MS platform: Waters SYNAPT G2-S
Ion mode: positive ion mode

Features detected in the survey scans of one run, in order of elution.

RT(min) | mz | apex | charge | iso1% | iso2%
3.92 | 177.123 | 1.7e2 | - | - | -
3.92 | 92.994 | 1.2e2 | - | - | -
3.92 | 222.960 | 8.0e1 | - | - | -
3.93 | 192.946 | 1.9e2 | - | - | -
3.93 | 93.968 | 1.9e2 | - | - | -
3.93 | 135.985 | 1.7e2 | - | - | -
3.93 | 131.999 | 1.5e2 | - | - | -
3.95 | 170.975 | 2.9e2 | - | - | -
3.95 | 214.139 | 2.2e2 | - | - | -
3.95 | 142.955 | 1.9e2 | - | - | -
3.95 | 111.086 | 1.6e2 | - | - | -
3.95 | 143.952 | 1.6e2 | - | - | -
3.95 | 86.947 | 1.5e2 | - | - | -
3.95 | 131.075 | 1.5e2 | - | - | -
3.95 | 88.007 | 1.0e2 | - | - | -
3.95 | 100.925 | 2.2e2 | - | - | -
3.95 | 90.970 | 1.2e2 | - | - | -
3.95 | 131.945 | 1.2e2 | - | - | -
3.95 | 307.863 | 9.6e1 | - | - | -
4.00 | 102.006 | 3.0e2 | - | - | -
4.00 | 229.138 | 3.0e2 | - | - | -
4.00 | 99.963 | 1.8e2 | - | - | -
4.00 | 184.985 | 9.0e1 | - | - | -
4.01 | 197.125 | 3.7e2 | - | - | -
4.01 | 116.971 | 2.4e2 | - | - | -
4.01 | 145.029 | 2.1e2 | - | - | -
4.01 | 141.931 | 1.9e2 | - | - | -
4.01 | 241.881 | 1.6e2 | - | - | -
4.01 | 174.122 | 1.2e2 | - | - | -
4.01 | 130.003 | 1.2e2 | - | - | -
4.02 | 111.961 | 3.4e2 | - | - | -
4.02 | 199.175 | 2.4e2 | - | - | -
4.02 | 246.863 | 2.1e2 | - | - | -
4.02 | 281.101 | 1.4e2 | - | - | -
4.02 | 302.822 | 9.1e1 | - | - | -
4.03 | 149.090 | 2.3e2 | - | - | -
4.03 | 258.883 | 2.0e2 | - | - | -
4.03 | 179.059 | 1.8e2 | - | - | -
4.03 | 168.949 | 1.0e2 | - | - | -
4.04 | 114.963 | 1.6e2 | - | - | -
4.04 | 162.932 | 1.2e2 | - | - | -
4.04 | 114.956 | 1.1e2 | - | - | -
4.05 | 413.277 | 2.0e2 | - | - | -
4.05 | 250.118 | 1.6e2 | - | - | -
4.05 | 140.955 | 1.3e2 | - | - | -
4.06 | 98.964 | 2.4e2 | - | - | -
4.06 | 161.092 | 2.3e2 | - | - | -
4.07 | 92.960 | 3.3e2 | - | - | -
4.07 | 138.965 | 1.8e2 | - | - | -
4.09 | 171.145 | 4.1e2 | - | - | -
4.09 | 219.933 | 2.0e2 | - | - | -
4.09 | 114.966 | 1.9e2 | - | - | -
4.09 | 112.950 | 1.4e2 | - | - | -
4.09 | 270.914 | 1.4e2 | - | - | -
4.10 | 110.002 | 1.2e2 | - | - | -
4.10 | 144.986 | 1.0e2 | - | - | -
4.11 | 156.038 | 3.0e2 | - | - | -
4.11 | 192.936 | 2.3e2 | - | - | -
4.11 | 217.101 | 2.3e2 | - | - | -
4.11 | 114.979 | 1.9e2 | - | - | -
4.11 | 413.272 | 1.4e2 | - | - | -
4.11 | 285.303 | 1.0e2 | - | - | -
4.11 | 222.956 | 7.4e1 | - | - | -
4.12 | 140.997 | 1.9e2 | - | - | -
4.12 | 391.292 | 9.4e1 | - | - | -
4.12 | 89.064 | 9.3e1 | - | - | -
4.12 | 135.037 | 7.4e1 | - | - | -
4.12 | 56.935 | 6.8e1 | - | - | -
4.13 | 312.329 | 2.3e2 | - | - | -
4.13 | 98.980 | 1.4e2 | - | - | -
4.13 | 204.111 | 1.3e2 | - | - | -
4.13 | 122.091 | 8.9e1 | - | - | -
4.14 | 156.956 | 1.9e2 | - | - | -
4.14 | 177.123 | 1.7e2 | - | - | -
4.15 | 190.930 | 2.9e2 | - | - | -
4.15 | 199.179 | 2.3e2 | - | - | -
4.15 | 219.894 | 1.7e2 | - | - | -
4.15 | 138.983 | 1.6e2 | - | - | -
4.15 | 429.251 | 1.6e2 | - | - | -
4.15 | 130.959 | 1.6e2 | - | - | -
4.15 | 184.881 | 1.5e2 | - | - | -
4.16 | 170.973 | 4.6e2 | - | - | -
4.18 | 116.969 | 2.3e2 | - | - | -
4.18 | 135.074 | 2.1e2 | - | - | -
4.18 | 176.980 | 1.9e2 | - | - | -
4.18 | 154.976 | 1.7e2 | - | - | -
4.21 | 134.936 | 3.3e2 | - | - | -
4.21 | 172.973 | 1.7e2 | - | - | -
4.21 | 139.958 | 1.5e2 | - | - | -
4.22 | 140.960 | 3.6e2 | - | - | -
4.23 | 163.106 | 1.5e2 | - | - | -
4.23 | 208.939 | 1.3e2 | - | - | -
4.23 | 103.949 | 1.2e2 | - | - | -
4.24 | 181.928 | 2.0e2 | - | - | -
4.25 | 384.269 | 2.1e2 | - | - | -
4.25 | 182.130 | 1.7e2 | - | - | -
4.25 | 179.059 | 1.5e2 | - | - | -
4.25 | 279.863 | 1.3e2 | - | - | -
4.25 | 170.092 | 1.0e2 | - | - | -
4.25 | 86.947 | 9.2e1 | - | - | -
4.26 | 104.002 | 4.7e2 | - | - | -
4.26 | 284.237 | 3.4e2 | - | - | -
4.26 | 174.124 | 1.9e2 | - | - | -
4.26 | 140.995 | 1.6e2 | - | - | -
4.26 | 177.943 | 1.5e2 | - | - | -
4.26 | 183.090 | 1.3e2 | - | - | -
4.26 | 111.085 | 1.2e2 | - | - | -
4.27 | 199.176 | 2.4e2 | - | - | -
4.27 | 78.977 | 1.5e2 | - | - | -
4.27 | 112.950 | 1.4e2 | - | - | -
4.27 | 236.940 | 1.2e2 | - | - | -
4.27 | 179.103 | 1.1e2 | - | - | -
4.28 | 367.268 | 2.0e2 | - | - | -
4.28 | 151.917 | 1.8e2 | - | - | -
4.28 | 130.003 | 1.6e2 | - | - | -
4.28 | 209.923 | 1.4e2 | - | - | -
4.28 | 118.080 | 1.4e2 | - | - | -
4.28 | 246.859 | 1.3e2 | - | - | -
4.28 | 166.953 | 1.3e2 | - | - | -
4.29 | 114.961 | 2.1e2 | - | - | -
4.30 | 114.959 | 2.6e2 | - | - | -
4.30 | 109.962 | 2.3e2 | - | - | -
4.31 | 413.273 | 2.4e2 | - | - | -
4.31 | 140.962 | 2.2e2 | - | - | -
4.31 | 92.960 | 1.8e2 | - | - | -
4.31 | 240.881 | 8.1e1 | - | - | -
4.32 | 138.966 | 2.7e2 | - | - | -
4.32 | 172.128 | 1.7e2 | - | - | -
4.32 | 105.027 | 1.3e2 | - | - | -
4.32 | 70.934 | 1.1e2 | - | - | -
4.33 | 312.331 | 3.3e2 | - | - | -
4.33 | 268.909 | 3.0e2 | - | - | -
4.33 | 181.104 | 2.3e2 | - | - | -
4.33 | 171.974 | 1.7e2 | - | - | -
4.33 | 225.911 | 1.2e2 | - | - | -
4.34 | 116.969 | 2.4e2 | - | - | -
4.34 | 190.927 | 1.4e2 | - | - | -
4.34 | 177.956 | 1.2e2 | - | - | -
4.34 | 116.022 | 7.1e1 | - | - | -
4.35 | 166.953 | 2.4e2 | - | - | -
4.35 | 199.145 | 2.3e2 | - | - | -
4.35 | 181.929 | 2.1e2 | - | - | -
4.35 | 100.925 | 2.0e2 | - | - | -
4.35 | 138.960 | 1.7e2 | - | - | -
4.35 | 223.905 | 1.5e2 | - | - | -
4.35 | 140.998 | 1.5e2 | - | - | -
4.35 | 192.134 | 8.0e1 | - | - | -
4.36 | 86.010 | 2.2e2 | - | - | -
4.36 | 140.959 | 1.9e2 | - | - | -
4.36 | 127.950 | 1.5e2 | - | - | -
4.37 | 241.883 | 1.5e2 | - | - | -
4.37 | 190.931 | 1.5e2 | - | - | -
4.37 | 272.876 | 9.0e1 | - | - | -
4.42 | 217.101 | 3.7e2 | - | - | -
4.42 | 233.096 | 1.5e2 | - | - | -
4.43 | 192.155 | 3.8e2 | - | - | -
4.43 | 192.944 | 3.6e2 | - | - | -
4.43 | 130.960 | 2.7e2 | - | - | -
4.43 | 110.003 | 2.3e2 | - | - | -
4.43 | 133.095 | 1.7e2 | - | - | -
4.43 | 195.911 | 2.8e2 | - | - | -
4.43 | 143.954 | 1.6e2 | - | - | -
4.43 | 192.933 | 1.1e2 | - | - | -
4.43 | 89.064 | 8.7e1 | - | - | -
4.44 | 126.966 | 3.8e2 | - | - | -
4.44 | 219.051 | 2.5e2 | - | - | -
4.44 | 172.973 | 2.0e2 | - | - | -
4.44 | 174.144 | 2.0e2 | - | - | -
4.44 | 384.267 | 1.8e2 | - | - | -
4.44 | 153.036 | 9.8e1 | - | - | -
4.46 | 184.990 | 2.9e2 | - | - | -
4.46 | 293.109 | 2.6e2 | - | - | -
4.46 | 413.274 | 1.8e2 | - | - | -
4.46 | 219.172 | 1.2e2 | - | - | -
4.47 | 187.123 | 1.8e2 | - | - | -
4.47 | 176.982 | 1.1e2 | - | - | -
4.47 | 175.113 | 9.1e1 | - | - | -
4.48 | 262.858 | 2.2e2 | - | - | -
4.48 | 201.884 | 1.4e2 | - | - | -
4.49 | 105.027 | 9.9e1 | - | - | -
4.49 | 70.935 | 9.6e1 | - | - | -
4.49 | 220.932 | 9.3e1 | - | - | -
4.50 | 183.109 | 3.7e2 | - | - | -
4.50 | 152.974 | 1.8e2 | - | - | -
4.50 | 145.029 | 1.4e2 | - | - | -
4.51 | 429.251 | 2.3e2 | - | - | -
4.51 | 130.059 | 9.3e1 | - | - | -
4.51 | 301.076 | 3.1e2 | - | - | -
4.51 | 100.925 | 2.8e2 | - | - | -
4.52 | 136.925 | 2.9e2 | - | - | -
4.52 | 94.959 | 2.8e2 | - | - | -
4.52 | 112.949 | 1.6e2 | - | - | -
4.52 | 199.177 | 1.5e2 | - | - | -
4.53 | 191.937 | 4.7e2 | - | - | -
4.53 | 138.958 | 2.6e2 | - | - | -
4.53 | 170.092 | 2.3e2 | - | - | -
4.53 | 140.063 | 2.1e2 | - | - | -
4.53 | 222.125 | 1.4e2 | - | - | -
4.55 | 192.142 | 1.8e2 | - | - | -
4.56 | 281.100 | 2.3e2 | - | - | -
4.56 | 140.962 | 2.0e2 | - | - | -
4.56 | 111.085 | 1.5e2 | - | - | -
4.56 | 179.103 | 1.5e2 | - | - | -
4.56 | 92.959 | 1.4e2 | - | - | -
4.58 | 179.060 | 1.2e2 | - | - | -
4.59 | 142.959 | 3.4e2 | - | - | -
4.59 | 111.962 | 2.8e2 | - | - | -
4.59 | 413.272 | 2.2e2 | - | - | -
4.59 | 154.977 | 2.0e2 | - | - | -
4.59 | 118.079 | 1.8e2 | - | - | -
4.59 | 122.054 | 1.6e2 | - | - | -
4.59 | 135.075 | 1.3e2 | - | - | -
4.59 | 302.081 | 1.1e2 | - | - | -
4.59 | 182.129 | 1.0e2 | - | - | -
4.59 | 156.957 | 8.1e1 | - | - | -
4.62 | 190.929 | 2.3e2 | - | - | -
4.62 | 163.034 | 2.2e2 | - | - | -
4.62 | 175.108 | 1.4e2 | - | - | -
4.62 | 177.123 | 1.4e2 | - | - | -
4.63 | 182.960 | 3.7e2 | - | - | -
4.63 | 195.908 | 3.4e2 | - | - | -
4.63 | 284.238 | 2.1e2 | - | - | -
4.63 | 159.112 | 1.3e2 | - | - | -
4.63 | 172.969 | 1.2e2 | - | - | -
4.64 | 230.888 | 4.0e2 | - | - | -
4.64 | 150.909 | 1.3e2 | - | - | -
4.64 | 280.872 | 1.3e2 | - | - | -
4.64 | 176.980 | 9.5e1 | - | - | -
4.65 | 201.884 | 1.9e2 | - | - | -
4.65 | 130.059 | 1.8e2 | - | - | -
4.65 | 135.987 | 8.4e1 | - | - | -
4.66 | 312.329 | 3.6e2 | - | - | -
4.66 | 219.051 | 2.7e2 | - | - | -
4.66 | 192.936 | 2.0e2 | - | - | -
4.67 | 192.144 | 2.7e2 | - | - | -
4.67 | 197.125 | 2.6e2 | - | - | -
4.67 | 179.984 | 1.2e2 | - | - | -
4.68 | 293.111 | 1.7e2 | - | - | -
4.68 | 91.047 | 1.4e2 | - | - | -
4.68 | 103.949 | 1.2e2 | - | - | -
4.69 | 94.959 | 3.0e2 | - | - | -
4.69 | 112.949 | 2.4e2 | - | - | -
4.69 | 218.926 | 1.6e2 | - | - | -
4.69 | 268.907 | 1.3e2 | - | - | -
4.69 | 177.953 | 8.0e1 | - | - | -
4.70 | 195.910 | 2.9e2 | - | - | -
4.70 | 429.248 | 2.5e2 | - | - | -
4.70 | 246.859 | 1.7e2 | - | - | -
4.71 | 284.294 | 3.1e2 | - | - | -
4.71 | 184.989 | 2.2e2 | - | - | -
4.71 | 184.883 | 1.5e2 | - | - | -
4.71 | 220.929 | 1.0e2 | - | - | -
4.72 | 130.002 | 1.5e2 | - | - | -
4.72 | 122.091 | 1.3e2 | - | - | -
4.72 | 109.962 | 1.3e2 | - | - | -
4.73 | 192.157 | 3.7e2 | - | - | -
4.73 | 181.930 | 2.9e2 | - | - | -
4.73 | 219.055 | 2.7e2 | - | - | -
4.73 | 140.062 | 1.5e2 | - | - | -
4.73 | 90.969 | 1.3e2 | - | - | -
4.74 | 122.054 | 2.3e2 | - | - | -
4.75 | 214.138 | 2.7e2 | - | - | -
4.75 | 79.047 | 1.0e2 | - | - | -
4.75 | 142.099 | 7.6e1 | - | - | -
4.75 | 141.978 | 3.1e2 | - | - | -
4.75 | 99.963 | 1.5e2 | - | - | -
4.75 | 150.096 | 8.8e1 | - | - | -
4.76 | 126.966 | 3.8e2 | - | - | -
4.76 | 236.937 | 2.1e2 | - | - | -
4.76 | 130.058 | 1.4e2 | - | - | -
4.77 | 136.915 | 2.4e2 | - | - | -
4.77 | 138.984 | 1.8e2 | - | - | -
4.77 | 179.987 | 1.4e2 | - | - | -
4.77 | 414.279 | 1.4e2 | - | - | -
4.77 | 204.111 | 1.3e2 | - | - | -
4.77 | 152.973 | 1.2e2 | - | - | -
4.79 | 149.017 | 3.7e2 | - | - | -
4.79 | 218.106 | 3.4e2 | - | - | -
4.79 | 156.037 | 3.1e2 | - | - | -
4.79 | 163.034 | 2.5e2 | - | - | -
4.79 | 145.029 | 1.9e2 | - | - | -
4.79 | 192.139 | 1.9e2 | - | - | -
4.79 | 173.045 | 8.0e1 | - | - | -
4.80 | 125.981 | 3.7e2 | - | - | -
4.80 | 140.995 | 2.3e2 | - | - | -
4.80 | 96.965 | 8.6e1 | - | - | -
4.80 | 192.154 | 3.5e2 | - | - | -
4.80 | 268.910 | 2.6e2 | - | - | -
4.80 | 284.236 | 2.5e2 | - | - | -
4.80 | 229.139 | 2.1e2 | - | - | -
4.80 | 134.936 | 1.5e2 | - | - | -
4.84 | 219.051 | 4.5e2 | - | - | -
4.84 | 195.118 | 3.9e2 | - | - | -
4.84 | 284.297 | 2.7e2 | - | - | -
4.84 | 100.926 | 2.3e2 | - | - | -
4.84 | 301.073 | 2.2e2 | - | - | -
4.84 | 124.950 | 1.9e2 | - | - | -
4.84 | 139.958 | 1.8e2 | - | - | -
4.85 | 111.085 | 1.7e2 | - | - | -
4.85 | 183.092 | 8.6e1 | - | - | -
4.86 | 214.139 | 2.7e2 | - | - | -
4.86 | 140.064 | 2.3e2 | - | - | -
4.86 | 177.944 | 1.8e2 | - | - | -
4.86 | 429.249 | 1.6e2 | - | - | -
4.86 | 175.107 | 9.0e1 | - | - | -
4.86 | 233.077 | 2.8e2 | - | - | -
4.86 | 179.058 | 1.8e2 | - | - | -
4.86 | 281.098 | 1.5e2 | - | - | -
4.86 | 201.883 | 1.4e2 | - | - | -
4.86 | 199.145 | 1.1e2 | - | - | -
4.86 | 168.950 | 8.7e1 | - | - | -
4.88 | 114.958 | 3.2e2 | - | - | -
4.88 | 284.294 | 2.8e2 | - | - | -
4.88 | 172.976 | 1.8e2 | - | - | -
4.89 | 184.883 | 1.8e2 | - | - | -
4.89 | 130.059 | 1.7e2 | - | - | -
4.89 | 140.957 | 1.5e2 | - | - | -
4.89 | 172.128 | 1.4e2 | - | - | -
4.89 | 222.126 | 8.3e1 | - | - | -
4.90 | 182.957 | 4.1e2 | - | - | -
4.90 | 136.925 | 2.8e2 | - | - | -
4.90 | 138.967 | 2.8e2 | - | - | -
4.90 | 90.970 | 9.5e1 | - | - | -
4.91 | 100.950 | 3.3e2 | - | - | -
4.91 | 204.111 | 2.3e2 | - | - | -
4.91 | 279.074 | 1.1e2 | - | - | -
4.92 | 171.145 | 3.9e2 | - | - | -
4.92 | 161.007 | 2.9e2 | - | - | -
4.93 | 190.930 | 3.9e2 | - | - | -
4.93 | 98.964 | 2.1e2 | - | - | -
4.93 | 131.924 | 1.8e2 | - | - | -
4.93 | 209.977 | 1.6e2 | - | - | -
4.93 | 317.053 | 1.2e2 | - | - | -
4.94 | 383.264 | 1.7e2 | - | - | -
4.95 | 116.969 | 2.3e2 | - | - | -
4.95 | 98.980 | 2.1e2 | - | - | -
4.95 | 192.136 | 1.6e2 | - | - | -
4.96 | 246.860 | 2.0e2 | - | - | -
4.96 | 143.953 | 1.3e2 | - | - | -
4.98 | 218.924 | 1.7e2 | - | - | -
4.98 | 145.030 | 1.6e2 | - | - | -
4.98 | 156.958 | 1.2e2 | - | - | -
4.99 | 413.275 | 2.3e2 | - | - | -
4.99 | 130.003 | 1.7e2 | - | - | -
5.00 | 141.978 | 3.1e2 | - | - | -
5.00 | 134.937 | 2.6e2 | - | - | -
5.00 | 284.238 | 2.5e2 | - | - | -
5.00 | 261.130 | 2.4e2 | - | - | -
5.00 | 141.930 | 1.6e2 | - | - | -
5.00 | 384.273 | 1.1e2 | - | - | -
5.02 | 195.909 | 3.8e2 | - | - | -
5.02 | 233.075 | 2.4e2 | - | - | -
5.02 | 127.948 | 2.3e2 | - | - | -
5.02 | 138.958 | 1.9e2 | - | - | -
5.02 | 105.027 | 1.8e2 | - | - | -
5.06 | 194.115 | 3.7e2 | - | - | -
5.06 | 192.946 | 2.4e2 | - | - | -
5.06 | 142.956 | 1.5e2 | - | - | -
5.06 | 192.936 | 1.5e2 | - | - | -
5.06 | 74.089 | 1.3e2 | - | - | -
5.06 | 250.953 | 7.2e1 | - | - | -
5.07 | 161.092 | 3.4e2 | - | - | -
5.07 | 149.021 | 2.3e2 | - | - | -
5.07 | 125.101 | 2.2e2 | - | - | -
5.07 | 220.055 | 1.4e2 | - | - | -
5.07 | 173.127 | 5.9e1 | - | - | -
5.08 | 284.296 | 3.3e2 | - | - | -
5.08 | 131.944 | 1.4e2 | - | - | -
5.08 | 136.068 | 1.2e2 | - | - | -
5.08 | 307.864 | 1.0e2 | - | - | -
5.09 | 130.960 | 2.7e2 | - | - | -
5.09 | 293.108 | 1.9e2 | - | - | -
5.09 | 241.882 | 1.2e2 | - | - | -
5.10 | 230.886 | 3.1e2 | - | - | -
5.11 | 103.949 | 2.2e2 | - | - | -
5.11 | 92.960 | 1.7e2 | - | - | -
5.11 | 115.000 | 1.4e2 | - | - | -
5.12 | 118.079 | 1.9e2 | - | - | -
5.12 | 114.956 | 1.6e2 | - | - | -
5.12 | 261.128 | 2.4e2 | - | - | -
5.12 | 110.002 | 1.4e2 | - | - | -
5.12 | 222.125 | 1.3e2 | - | - | -
5.12 | 140.997 | 8.5e1 | - | - | -
5.13 | 181.103 | 2.1e2 | - | - | -
5.13 | 112.964 | 1.5e2 | - | - | -
5.13 | 384.267 | 1.4e2 | - | - | -
5.14 | 312.328 | 4.0e2 | - | - | -
5.14 | 174.145 | 2.3e2 | - | - | -
5.14 | 182.131 | 1.8e2 | - | - | -
5.15 | 209.925 | 3.0e2 | - | - | -
5.15 | 116.969 | 2.5e2 | - | - | -
5.15 | 268.912 | 2.4e2 | - | - | -
5.15 | 177.122 | 1.2e2 | - | - | -
5.15 | 189.019 | 7.8e1 | - | - | -
5.16 | 126.981 | 1.9e2 | - | - | -
5.16 | 131.924 | 1.7e2 | - | - | -
5.16 | 124.080 | 1.6e2 | - | - | -
5.16 | 258.883 | 1.2e2 | - | - | -
5.16 | 124.950 | 1.1e2 | - | - | -
5.17 | 246.860 | 3.4e2 | - | - | -
